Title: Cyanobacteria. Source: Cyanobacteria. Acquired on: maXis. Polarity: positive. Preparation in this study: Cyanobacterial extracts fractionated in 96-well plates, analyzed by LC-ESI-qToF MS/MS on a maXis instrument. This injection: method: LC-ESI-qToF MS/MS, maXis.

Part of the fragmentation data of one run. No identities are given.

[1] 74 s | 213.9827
97.994:245 106.998:225 116.003:308 117.003:140 135.052:72 137.002:763 137.998:153 138.995:73 146.006:999 147.003:207 163.030:68 176.006:315 176.916:74 177.002:107

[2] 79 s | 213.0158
97.993:112 98.985:74 106.998:286 116.005:223 125.010:60 129.009:48 134.976:86 135.054:91 137.001:999 145.936:64 146.006:852 147.006:122 176.009:225 188.946:46

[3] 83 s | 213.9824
97.994:63 106.998:145 116.005:274 118.002:66 130.960:68 135.056:76 137.000:999 137.048:71 138.998:65 146.006:583 146.996:68 147.021:68 152.991:71 176.008:322

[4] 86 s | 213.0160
97.994:289 106.997:223 107.992:55 116.004:363 121.078:52 125.009:61 135.051:162 137.000:999 137.047:52 137.997:144 146.007:694 147.003:157 151.046:54 176.009:142

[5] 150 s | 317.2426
142.163:90 162.973:999 176.009:117 180.983:237 181.964:102 196.886:76 198.995:80 233.932:78 237.102:90 240.987:501 241.991:80 258.999:173 307.143:82 315.221:94

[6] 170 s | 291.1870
72.046:273 160.132:546 185.015:279 190.083:339 211.068:339 211.096:437 212.088:279 213.167:300 214.011:333 231.011:344 247.164:284 248.072:300 273.143:999 289.143:994

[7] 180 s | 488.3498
110.967:399 159.051:423 159.116:515 174.062:407 199.041:500 226.099:423 289.133:446 349.159:392 391.210:384 403.186:377 413.266:999 414.276:392 452.272:538 470.288:868

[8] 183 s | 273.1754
105.069:387 161.063:272 182.057:267 185.090:258 193.069:479 194.986:387 197.029:249 198.058:281 203.082:244 234.164:281 244.131:350 256.142:327 258.114:999 262.137:336

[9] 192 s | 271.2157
145.061:922 145.101:784 164.051:969 165.026:984 171.075:922 180.037:892 185.097:861 189.037:768 202.060:753 206.865:861 209.083:830 223.133:830 231.257:999 253.141:784

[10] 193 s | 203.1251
53.916:324 111.049:331 133.052:376 138.061:344 138.128:350 143.085:439 144.096:350 158.974:350 162.067:350 162.971:999 171.066:356 175.071:363 180.985:795 201.068:388

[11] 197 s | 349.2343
131.086:159 161.098:156 164.128:164 205.125:219 207.097:186 207.130:192 224.138:162 262.155:312 273.144:203 273.303:164 303.153:235 317.214:271 331.189:164 347.182:999

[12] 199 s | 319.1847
145.099:93 162.972:999 164.969:208 180.983:209 181.117:96 227.100:104 240.986:480 242.982:124 258.992:137 259.135:204 261.152:95 263.169:100 277.100:104 287.124:252

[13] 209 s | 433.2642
159.046:154 177.020:109 179.068:391 219.096:123 220.098:132 231.097:218 301.141:352 324.113:116 329.165:168 369.162:134 387.176:999 388.179:223 389.187:114 431.200:116

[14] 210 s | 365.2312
135.042:391 165.052:336 205.083:315 206.126:188 207.098:907 219.098:344 221.115:512 233.113:395 247.129:999 261.145:403 318.144:205 319.151:495 331.186:557 363.177:866

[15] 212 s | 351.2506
145.099:163 195.098:161 207.099:741 221.115:194 222.123:551 233.113:172 233.158:196 262.152:172 263.125:999 303.156:194 315.194:161 316.203:262 334.209:311 349.193:249

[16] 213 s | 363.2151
139.112:187 162.069:194 165.047:258 178.056:311 179.109:208 205.083:229 206.127:282 207.099:438 233.115:367 233.182:183 237.109:282 275.122:293 317.135:999 318.138:491

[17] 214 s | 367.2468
195.101:172 205.081:179 205.118:172 206.087:170 207.099:999 221.111:487 247.131:196 277.103:260 287.157:181 319.144:239 331.186:241 333.199:641 334.204:207 365.189:213

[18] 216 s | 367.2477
135.080:80 161.093:79 195.097:177 205.083:84 205.122:111 207.098:999 208.100:113 220.111:83 221.114:370 277.106:82 279.119:175 333.202:499 334.201:168 365.189:91

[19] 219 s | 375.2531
191.065:280 193.084:255 195.028:120 225.136:125 228.109:156 231.099:145 231.136:123 235.132:368 236.136:280 245.117:189 246.121:999 331.190:160 343.215:135 373.197:175

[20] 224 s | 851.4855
159.034:42 215.273:42 242.863:35 277.200:35 370.964:39 374.394:44 436.240:44 437.193:999 438.195:257 439.192:119 440.210:39 447.000:37 453.168:36 510.275:39

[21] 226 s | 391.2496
135.040:165 159.076:100 166.060:123 179.068:148 191.068:999 235.130:254 245.115:203 246.112:99 247.129:210 263.080:97 343.150:165 371.201:134 375.217:95 389.195:95

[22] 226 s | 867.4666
88.081:20 168.094:22 203.064:23 262.155:22 371.411:20 437.192:52 452.228:30 453.166:999 454.086:22 454.169:246 455.169:143 546.599:22 547.055:20

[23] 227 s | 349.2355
189.087:195 195.022:110 203.109:146 206.123:110 207.100:202 234.123:145 262.150:160 271.079:124 271.129:119 279.094:110 285.149:186 286.065:124 303.156:999 304.166:158

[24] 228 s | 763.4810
193.220:20 349.195:73 350.201:42 393.238:24 437.194:999 438.198:307 439.200:155 440.198:30 453.159:39 602.726:20

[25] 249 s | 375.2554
191.068:484 191.104:220 233.114:346 234.120:438 274.151:200 287.166:200 288.168:999 288.922:210 313.183:197 329.173:999 344.227:192 357.210:307 358.210:420 373.195:425

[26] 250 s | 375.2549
191.067:166 193.088:187 220.110:139 233.116:258 233.152:139 271.170:141 285.108:147 288.168:430 289.167:241 305.168:197 329.174:999 330.172:164 359.216:187 373.198:245

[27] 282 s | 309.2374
121.063:527 155.004:193 175.121:200 179.066:382 193.126:303 194.128:579 207.098:431 235.128:999 236.138:282 263.166:341 263.238:207 286.112:207 291.191:534 307.225:227

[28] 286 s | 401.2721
219.102:500 229.069:320 259.128:496 269.132:344 274.156:383 314.185:975 327.230:528 328.199:411 343.180:424 343.225:484 355.187:991 356.187:367 385.239:999 386.240:416

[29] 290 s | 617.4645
103.989:97 179.077:120 188.080:108 207.098:201 217.082:189 233.070:105 246.156:140 309.205:241 331.185:999 332.189:206 333.204:564 334.205:151 335.216:97 484.243:87

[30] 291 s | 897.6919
211.064:469 229.073:574 247.086:193 307.157:361 325.167:467 341.168:109 343.181:270 344.184:119 383.175:197 479.267:296 575.354:118 611.384:999 612.382:309 613.389:107

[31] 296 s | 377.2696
166.058:221 181.114:234 183.048:221 224.138:221 235.129:723 237.191:221 286.884:242 289.174:225 290.187:242 297.180:355 331.186:999 332.190:506 359.223:407 375.219:333

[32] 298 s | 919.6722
211.064:749 229.070:570 269.114:773 279.089:398 307.173:398 309.152:484 331.151:999 347.155:382 349.163:585 480.122:460 503.346:398 519.291:539 611.376:437 633.359:741

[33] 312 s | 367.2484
112.131:94 143.082:129 157.102:155 179.103:142 194.089:99 195.099:999 197.104:112 211.079:120 224.060:105 288.922:103 310.082:96 334.242:94 345.207:182 364.859:103

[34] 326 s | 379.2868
209.113:274 235.130:412 249.141:248 261.146:235 262.157:313 273.143:255 275.162:425 290.181:374 291.190:248 331.190:351 344.232:293 345.231:500 360.220:551 377.228:999

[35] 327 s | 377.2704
110.031:381 235.129:381 247.169:388 262.160:325 275.161:317 276.175:266 290.186:999 291.189:349 331.188:801 359.221:278 360.228:270 361.239:476 375.204:285 375.259:377

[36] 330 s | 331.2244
116.995:865 129.068:671 141.088:745 165.059:716 166.819:656 185.131:731 199.110:716 202.152:731 225.235:656 247.132:671 254.020:999 261.099:656 277.206:671 306.174:805

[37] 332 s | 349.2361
119.079:221 191.870:213 224.131:226 233.117:204 251.124:999 254.734:208 277.134:208 287.173:234 287.268:234 306.916:243 307.903:243 309.102:230 333.202:221 347.241:213

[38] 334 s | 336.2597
105.072:82 125.095:81 135.075:185 136.082:74 187.153:90 206.128:999 207.130:174 213.969:67 221.118:170 232.929:67 234.163:68 248.134:74 294.246:107 334.233:118

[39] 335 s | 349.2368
102.061:185 166.087:225 207.101:345 221.114:357 233.113:221 235.129:181 251.121:999 252.127:277 263.202:245 279.155:313 283.117:185 290.076:177 293.062:181 319.229:213

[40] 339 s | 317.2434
68.067:239 107.082:234 135.118:276 203.070:239 207.844:255 212.151:234 216.193:260 269.108:281 275.120:370 279.068:255 283.091:255 299.199:271 315.189:307 315.228:999

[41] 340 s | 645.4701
206.124:41 207.106:43 246.122:69 247.129:575 248.135:106 264.135:91 317.208:383 318.214:134 331.190:96 333.175:72 335.220:999 336.222:235 351.188:55 369.195:42

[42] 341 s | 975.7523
229.076:167 251.097:345 269.105:262 333.173:587 351.182:999 352.184:167 357.197:166 369.192:361 505.285:169 545.313:383 546.309:184 563.329:231 627.395:289 645.399:301

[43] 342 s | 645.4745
175.110:49 206.128:41 207.100:97 217.118:40 247.130:177 317.209:327 318.211:109 331.185:121 333.174:43 333.203:49 335.219:999 336.222:227 337.224:45 351.187:83

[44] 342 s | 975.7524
211.062:285 251.093:240 333.174:637 351.183:999 352.187:260 357.200:312 369.192:680 370.199:262 383.174:195 505.285:245 545.315:263 627.392:325 645.398:198 663.413:185

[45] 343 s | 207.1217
139.004:197 155.066:120 159.070:162 161.130:139 163.110:176 167.088:514 176.098:339 185.045:200 185.100:583 188.106:179 194.105:999 195.071:317 196.075:162 203.057:150

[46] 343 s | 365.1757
91.052:504 105.065:464 149.099:484 195.125:515 217.092:555 223.164:444 239.060:424 248.093:454 264.127:555 273.176:434 289.098:444 335.238:434 345.219:615 363.246:999

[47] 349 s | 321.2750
129.070:309 143.108:220 171.115:482 176.099:235 179.212:254 207.104:278 219.138:347 221.171:224 223.167:224 263.232:285 301.216:845 302.224:351 303.229:320 319.224:999

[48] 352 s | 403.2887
133.109:160 179.069:175 234.120:151 259.126:180 271.170:175 277.149:123 283.265:125 289.132:156 315.157:999 316.160:265 317.168:151 337.150:123 357.179:153 385.233:228

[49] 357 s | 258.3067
73.907:218 141.963:271 142.963:223 145.098:218 157.167:276 172.004:271 181.057:228 205.110:257 215.103:271 229.079:247 234.952:218 256.139:228 256.264:451 256.301:999

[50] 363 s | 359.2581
133.096:246 143.040:233 181.044:246 202.985:237 207.100:260 217.080:328 225.044:246 226.758:306 231.098:999 301.154:324 329.251:274 341.202:278 357.140:242 357.203:447

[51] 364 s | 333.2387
105.074:441 142.077:372 166.085:379 166.109:400 175.105:358 207.098:999 213.066:365 235.126:393 241.151:365 247.130:627 275.167:338 292.335:331 331.185:517 331.213:586

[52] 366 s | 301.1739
119.090:270 128.057:270 143.082:300 162.967:300 217.081:329 221.027:335 221.095:300 227.030:282 245.077:276 258.276:300 261.038:270 273.147:276 299.055:276 299.200:999

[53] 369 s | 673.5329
159.038:93 191.070:96 231.096:86 259.107:80 259.130:67 273.144:76 337.233:117 338.239:68 341.207:114 357.147:77 357.192:100 359.216:999 360.219:299 361.232:184

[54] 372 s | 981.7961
239.095:343 257.108:679 275.114:288 335.189:567 353.201:971 354.205:143 359.215:241 371.212:270 439.234:257 535.327:399 667.444:999 668.449:501 673.458:158 979.543:179

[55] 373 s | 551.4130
188.072:450 234.118:430 235.132:869 239.095:440 240.111:450 261.071:470 271.155:529 273.068:579 293.108:450 297.138:450 358.191:570 369.899:470 465.247:999 495.037:529

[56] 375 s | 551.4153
111.038:328 156.075:284 183.101:292 188.091:321 199.092:999 215.092:365 257.096:284 319.220:343 373.208:306 410.029:386 493.272:292 511.025:503 532.379:365 548.527:299

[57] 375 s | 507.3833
123.121:466 142.061:446 195.042:456 257.110:999 317.108:446 341.214:562 354.199:494 381.184:456 381.211:553 393.160:475 421.233:553 422.230:456 451.271:456 461.164:562

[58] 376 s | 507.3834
155.066:702 171.066:718 185.018:718 214.914:750 315.357:781 339.042:796 360.394:827 393.152:733 396.168:687 436.249:858 450.261:999 475.264:718 505.331:937 505.365:843

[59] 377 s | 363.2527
93.070:162 125.063:188 160.992:169 164.099:159 194.129:175 218.088:162 273.149:162 321.246:165 325.784:162 331.258:248 341.171:172 343.155:165 361.195:245 361.236:999

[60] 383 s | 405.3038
220.141:537 227.139:487 245.158:445 276.172:705 287.164:705 317.180:613 359.215:999 360.218:646 370.187:479 384.186:520 387.244:630 387.305:646 388.270:546 403.250:487
